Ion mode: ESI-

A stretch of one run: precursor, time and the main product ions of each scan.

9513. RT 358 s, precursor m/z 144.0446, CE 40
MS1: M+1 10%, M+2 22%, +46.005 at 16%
++++ (> 70 %): 144.044
+ (≤ 10 %): 79.956	100.076

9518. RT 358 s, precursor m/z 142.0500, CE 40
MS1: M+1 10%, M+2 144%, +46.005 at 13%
++++ (> 70 %): 90.106	101.119

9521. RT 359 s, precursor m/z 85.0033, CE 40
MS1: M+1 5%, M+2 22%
++++ (> 70 %): 85.003
+ (≤ 10 %): 57.992

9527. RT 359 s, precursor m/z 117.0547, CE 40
++++ (> 70 %): 99.925
++ (10–30 %): 100.925
+ (≤ 10 %): 71.049	73.028	117.054

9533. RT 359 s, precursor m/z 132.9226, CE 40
++++ (> 70 %): 115.920
++ (10–30 %): 100.933	132.922

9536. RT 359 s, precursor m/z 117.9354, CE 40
++++ (> 70 %): 99.925
+++ (30–70 %): 100.925
++ (10–30 %): 101.922
+ (≤ 10 %): 74.024

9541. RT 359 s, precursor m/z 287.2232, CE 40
++++ (> 70 %): 135.044	151.003
++ (10–30 %): 107.013	287.223
+ (≤ 10 %): 63.023	65.002	83.013	125.023	134.036	259.061

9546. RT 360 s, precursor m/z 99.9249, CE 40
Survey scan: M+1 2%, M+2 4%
++++ (> 70 %): 99.925
+ (≤ 10 %): 99.949	99.955

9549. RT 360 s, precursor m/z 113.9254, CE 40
++++ (> 70 %): 113.925
++ (10–30 %): 97.930

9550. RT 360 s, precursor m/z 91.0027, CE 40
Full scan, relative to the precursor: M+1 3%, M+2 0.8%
++++ (> 70 %): 74.989

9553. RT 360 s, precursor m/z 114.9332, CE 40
++++ (> 70 %): 114.933
++ (10–30 %): 97.930
+ (≤ 10 %): 71.012	99.925

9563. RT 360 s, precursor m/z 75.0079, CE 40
++++ (> 70 %): 75.008
+ (≤ 10 %): 72.992

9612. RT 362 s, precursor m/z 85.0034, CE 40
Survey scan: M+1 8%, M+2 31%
++++ (> 70 %): 85.003
+ (≤ 10 %): 57.992

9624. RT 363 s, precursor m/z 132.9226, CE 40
++++ (> 70 %): 115.920
++ (10–30 %): 100.933	132.922

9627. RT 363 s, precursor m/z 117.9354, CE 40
++++ (> 70 %): 99.925
+++ (30–70 %): 100.925
++ (10–30 %): 101.923
+ (≤ 10 %): 74.024

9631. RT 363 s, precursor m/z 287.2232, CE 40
++++ (> 70 %): 135.044	151.003
++ (10–30 %): 107.013	287.224
+ (≤ 10 %): 65.002	83.013	109.028	125.024	259.062

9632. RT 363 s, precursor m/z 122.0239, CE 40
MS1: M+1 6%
++++ (> 70 %): 122.026
+++ (30–70 %): 94.029
+ (≤ 10 %): 57.972	66.034	78.034

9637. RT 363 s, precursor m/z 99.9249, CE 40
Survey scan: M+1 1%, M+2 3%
++++ (> 70 %): 99.924
+ (≤ 10 %): 99.949	99.955

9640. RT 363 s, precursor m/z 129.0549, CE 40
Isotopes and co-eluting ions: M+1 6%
++++ (> 70 %): 84.937	99.925
+++ (30–70 %): 85.028	129.058
++ (10–30 %): 126.827

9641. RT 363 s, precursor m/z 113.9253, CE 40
++++ (> 70 %): 113.925
++ (10–30 %): 97.930

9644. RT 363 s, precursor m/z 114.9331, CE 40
++++ (> 70 %): 114.933
++ (10–30 %): 97.930
+ (≤ 10 %): 71.012	99.925

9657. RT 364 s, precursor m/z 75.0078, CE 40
++++ (> 70 %): 75.008
+ (≤ 10 %): 72.992

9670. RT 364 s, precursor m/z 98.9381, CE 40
++++ (> 70 %): 98.938
+ (≤ 10 %): 50.003	78.965	96.974

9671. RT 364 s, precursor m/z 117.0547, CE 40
++++ (> 70 %): 99.925
++ (10–30 %): 100.925
+ (≤ 10 %): 71.049	73.028	117.054

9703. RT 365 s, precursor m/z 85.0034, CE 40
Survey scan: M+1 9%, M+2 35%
++++ (> 70 %): 85.003
+ (≤ 10 %): 57.992

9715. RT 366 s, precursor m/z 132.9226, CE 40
++++ (> 70 %): 115.920
++ (10–30 %): 100.932	132.922

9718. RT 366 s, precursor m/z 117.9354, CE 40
++++ (> 70 %): 99.925
+++ (30–70 %): 100.925
++ (10–30 %): 101.923
+ (≤ 10 %): 74.023

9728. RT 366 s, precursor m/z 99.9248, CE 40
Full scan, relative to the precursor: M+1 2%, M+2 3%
++++ (> 70 %): 99.925
+ (≤ 10 %): 99.956

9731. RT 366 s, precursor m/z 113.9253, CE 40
++++ (> 70 %): 113.925
++ (10–30 %): 97.930

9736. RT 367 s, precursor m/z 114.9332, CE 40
++++ (> 70 %): 114.933
++ (10–30 %): 97.930
+ (≤ 10 %): 71.013

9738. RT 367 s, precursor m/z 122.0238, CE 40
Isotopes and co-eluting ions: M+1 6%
++++ (> 70 %): 122.026
+++ (30–70 %): 94.029
+ (≤ 10 %): 78.034

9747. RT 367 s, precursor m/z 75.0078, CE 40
++++ (> 70 %): 75.008
+ (≤ 10 %): 72.992

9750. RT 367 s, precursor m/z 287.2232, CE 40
++++ (> 70 %): 135.044	151.003
++ (10–30 %): 65.002	107.013	287.224
+ (≤ 10 %): 83.012	109.028	125.023	259.061

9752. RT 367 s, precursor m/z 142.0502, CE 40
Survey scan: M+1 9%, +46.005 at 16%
++++ (> 70 %): 114.091
+++ (30–70 %): 55.007	113.898

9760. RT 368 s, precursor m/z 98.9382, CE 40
++++ (> 70 %): 98.938
+ (≤ 10 %): 50.003	55.018	71.013	78.964

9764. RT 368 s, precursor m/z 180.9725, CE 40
++++ (> 70 %): 108.020	109.028	153.018
+++ (30–70 %): 112.984
++ (10–30 %): 119.050	135.044	152.010	163.038
+ (≤ 10 %): 59.013	72.992	111.007	124.013	163.003	166.026

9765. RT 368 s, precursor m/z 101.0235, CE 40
++++ (> 70 %): 83.930

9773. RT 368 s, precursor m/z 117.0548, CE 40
++++ (> 70 %): 99.925
++ (10–30 %): 100.925
+ (≤ 10 %): 71.049	73.028	117.055

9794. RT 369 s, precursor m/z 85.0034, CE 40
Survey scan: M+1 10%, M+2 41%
++++ (> 70 %): 85.003
+ (≤ 10 %): 57.992

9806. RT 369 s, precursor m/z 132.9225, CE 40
++++ (> 70 %): 115.920
++ (10–30 %): 100.932	132.922

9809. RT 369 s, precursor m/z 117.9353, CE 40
++++ (> 70 %): 99.925
+++ (30–70 %): 100.925
++ (10–30 %): 101.923

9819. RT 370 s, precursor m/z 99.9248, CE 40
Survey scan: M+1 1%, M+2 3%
++++ (> 70 %): 99.924
+ (≤ 10 %): 99.893	99.949	99.955

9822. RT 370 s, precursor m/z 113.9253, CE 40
++++ (> 70 %): 113.925
++ (10–30 %): 97.930

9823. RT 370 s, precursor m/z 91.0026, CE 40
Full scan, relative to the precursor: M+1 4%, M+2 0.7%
++++ (> 70 %): 64.599	76.354

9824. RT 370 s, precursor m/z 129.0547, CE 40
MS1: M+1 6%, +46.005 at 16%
++++ (> 70 %): 84.938	99.925
+++ (30–70 %): 85.029	129.057
++ (10–30 %): 61.017

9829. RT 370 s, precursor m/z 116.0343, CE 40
++++ (> 70 %): 99.925

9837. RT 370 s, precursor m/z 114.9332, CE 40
++++ (> 70 %): 114.933
++ (10–30 %): 97.930

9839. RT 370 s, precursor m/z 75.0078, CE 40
++++ (> 70 %): 75.008
+ (≤ 10 %): 72.992

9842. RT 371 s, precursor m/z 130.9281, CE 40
++++ (> 70 %): 85.065
+++ (30–70 %): 113.925
++ (10–30 %): 98.938
+ (≤ 10 %): 69.033	85.028	87.043	88.039	113.059	130.927

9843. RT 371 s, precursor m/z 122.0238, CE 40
++++ (> 70 %): 122.025
+++ (30–70 %): 94.029
+ (≤ 10 %): 78.034

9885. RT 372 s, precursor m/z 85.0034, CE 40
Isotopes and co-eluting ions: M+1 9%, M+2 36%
++++ (> 70 %): 85.003
+ (≤ 10 %): 57.992

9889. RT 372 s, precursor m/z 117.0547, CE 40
++++ (> 70 %): 99.925
++ (10–30 %): 100.925
+ (≤ 10 %): 71.049	73.028	117.055

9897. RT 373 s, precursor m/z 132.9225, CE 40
++++ (> 70 %): 115.920
++ (10–30 %): 100.932	132.922

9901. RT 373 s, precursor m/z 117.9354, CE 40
++++ (> 70 %): 99.925
+++ (30–70 %): 100.925
++ (10–30 %): 101.923
+ (≤ 10 %): 74.023

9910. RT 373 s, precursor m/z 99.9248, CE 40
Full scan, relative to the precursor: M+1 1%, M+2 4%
++++ (> 70 %): 99.924
+ (≤ 10 %): 99.949	99.955

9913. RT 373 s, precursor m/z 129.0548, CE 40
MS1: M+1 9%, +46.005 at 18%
++++ (> 70 %): 84.937	99.925	129.056
+++ (30–70 %): 85.028
++ (10–30 %): 101.023

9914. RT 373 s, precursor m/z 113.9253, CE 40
++++ (> 70 %): 113.925
++ (10–30 %): 97.930
+ (≤ 10 %): 69.998

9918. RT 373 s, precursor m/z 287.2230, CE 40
++++ (> 70 %): 135.044	151.003
++ (10–30 %): 107.013	287.224
+ (≤ 10 %): 63.023	65.002	83.013	109.028	125.023	259.061

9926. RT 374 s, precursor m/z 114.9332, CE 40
++++ (> 70 %): 114.933
++ (10–30 %): 97.930
+ (≤ 10 %): 71.012

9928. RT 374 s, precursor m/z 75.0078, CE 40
++++ (> 70 %): 75.008
+ (≤ 10 %): 72.992

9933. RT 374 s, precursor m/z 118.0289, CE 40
++++ (> 70 %): 99.925
+++ (30–70 %): 100.925	118.028
++ (10–30 %): 101.923
+ (≤ 10 %): 74.023

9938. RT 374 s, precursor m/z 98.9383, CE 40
++++ (> 70 %): 98.938
+ (≤ 10 %): 50.003	71.012	78.965	81.008

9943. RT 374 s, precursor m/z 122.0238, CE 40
++++ (> 70 %): 122.025
+++ (30–70 %): 94.029
+ (≤ 10 %): 78.034

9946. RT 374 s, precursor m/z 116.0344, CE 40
++++ (> 70 %): 99.925

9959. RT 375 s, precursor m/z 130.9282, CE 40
++++ (> 70 %): 85.065
+++ (30–70 %): 113.925
++ (10–30 %): 98.938
+ (≤ 10 %): 69.033	85.028	87.044	88.039	113.060	130.928

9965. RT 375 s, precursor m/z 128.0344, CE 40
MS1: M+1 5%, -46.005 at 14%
++++ (> 70 %): 128.034
+ (≤ 10 %): 82.029

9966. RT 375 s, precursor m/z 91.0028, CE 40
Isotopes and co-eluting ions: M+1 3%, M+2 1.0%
++++ (> 70 %): 50.002
+++ (30–70 %): 74.990	76.873

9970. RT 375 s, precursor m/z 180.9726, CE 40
++++ (> 70 %): 108.021	109.028	153.018
+++ (30–70 %): 112.984
++ (10–30 %): 119.049	135.044	152.011	163.038
+ (≤ 10 %): 59.012	93.033	107.049	111.007	137.022	137.059

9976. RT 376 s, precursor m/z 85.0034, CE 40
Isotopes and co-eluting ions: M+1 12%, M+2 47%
++++ (> 70 %): 85.003
+ (≤ 10 %): 57.992

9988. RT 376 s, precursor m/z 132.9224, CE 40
++++ (> 70 %): 115.920
++ (10–30 %): 100.932	132.922

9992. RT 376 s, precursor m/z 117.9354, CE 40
++++ (> 70 %): 99.925
+++ (30–70 %): 100.925
++ (10–30 %): 101.922
+ (≤ 10 %): 74.023

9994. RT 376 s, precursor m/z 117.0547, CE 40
++++ (> 70 %): 99.925
++ (10–30 %): 100.925
+ (≤ 10 %): 71.049	73.028	117.054

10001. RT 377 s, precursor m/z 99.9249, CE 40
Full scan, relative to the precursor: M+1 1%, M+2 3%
++++ (> 70 %): 99.925
+ (≤ 10 %): 99.893	99.949	99.955

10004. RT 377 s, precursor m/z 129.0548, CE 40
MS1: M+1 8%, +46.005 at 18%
++++ (> 70 %): 84.937	99.925
+++ (30–70 %): 85.028	129.057

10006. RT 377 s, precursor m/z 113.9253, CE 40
++++ (> 70 %): 113.925
++ (10–30 %): 97.930
+ (≤ 10 %): 69.998

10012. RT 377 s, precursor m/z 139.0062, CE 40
++++ (> 70 %): 96.959
+++ (30–70 %): 139.005
+ (≤ 10 %): 95.050	111.007

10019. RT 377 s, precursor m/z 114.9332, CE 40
++++ (> 70 %): 114.933
++ (10–30 %): 97.930

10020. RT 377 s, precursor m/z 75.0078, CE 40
++++ (> 70 %): 75.008
+ (≤ 10 %): 72.992

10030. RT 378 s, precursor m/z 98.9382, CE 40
++++ (> 70 %): 98.938
+ (≤ 10 %): 50.003	71.012	78.965	96.974

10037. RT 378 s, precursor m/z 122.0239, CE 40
++++ (> 70 %): 122.025
+++ (30–70 %): 94.029
+ (≤ 10 %): 78.033

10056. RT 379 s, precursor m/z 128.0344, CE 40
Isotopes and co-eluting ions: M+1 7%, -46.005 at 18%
++++ (> 70 %): 128.034
+ (≤ 10 %): 82.029

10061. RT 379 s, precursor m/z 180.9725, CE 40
++++ (> 70 %): 108.020	109.028	153.018
+++ (30–70 %): 112.984
++ (10–30 %): 119.049	135.043	152.011	163.038
+ (≤ 10 %): 59.012	82.029	107.049	137.022	137.058	138.054

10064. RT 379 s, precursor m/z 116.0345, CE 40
++++ (> 70 %): 99.925

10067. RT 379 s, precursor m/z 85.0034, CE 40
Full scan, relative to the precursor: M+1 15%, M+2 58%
++++ (> 70 %): 85.003
+ (≤ 10 %): 57.992

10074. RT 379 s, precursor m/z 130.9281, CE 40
++++ (> 70 %): 85.065
+++ (30–70 %): 113.925
++ (10–30 %): 98.938
+ (≤ 10 %): 69.033	85.028	87.044	88.039	113.060	130.928

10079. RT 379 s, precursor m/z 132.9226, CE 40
++++ (> 70 %): 115.920
++ (10–30 %): 100.932	132.922

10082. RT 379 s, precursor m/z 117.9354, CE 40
++++ (> 70 %): 99.925
+++ (30–70 %): 100.925
++ (10–30 %): 101.922
+ (≤ 10 %): 71.049

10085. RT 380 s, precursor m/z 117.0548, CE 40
++++ (> 70 %): 99.925
++ (10–30 %): 100.925
+ (≤ 10 %): 71.049	73.028	117.054

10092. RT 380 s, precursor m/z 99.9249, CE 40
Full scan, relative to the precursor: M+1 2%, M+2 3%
++++ (> 70 %): 99.924
+ (≤ 10 %): 99.893	99.949	99.955

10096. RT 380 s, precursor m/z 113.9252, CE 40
++++ (> 70 %): 113.925
++ (10–30 %): 97.930

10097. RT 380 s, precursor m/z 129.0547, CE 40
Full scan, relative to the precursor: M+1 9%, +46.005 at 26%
++++ (> 70 %): 84.938	99.925
+++ (30–70 %): 85.028	129.054
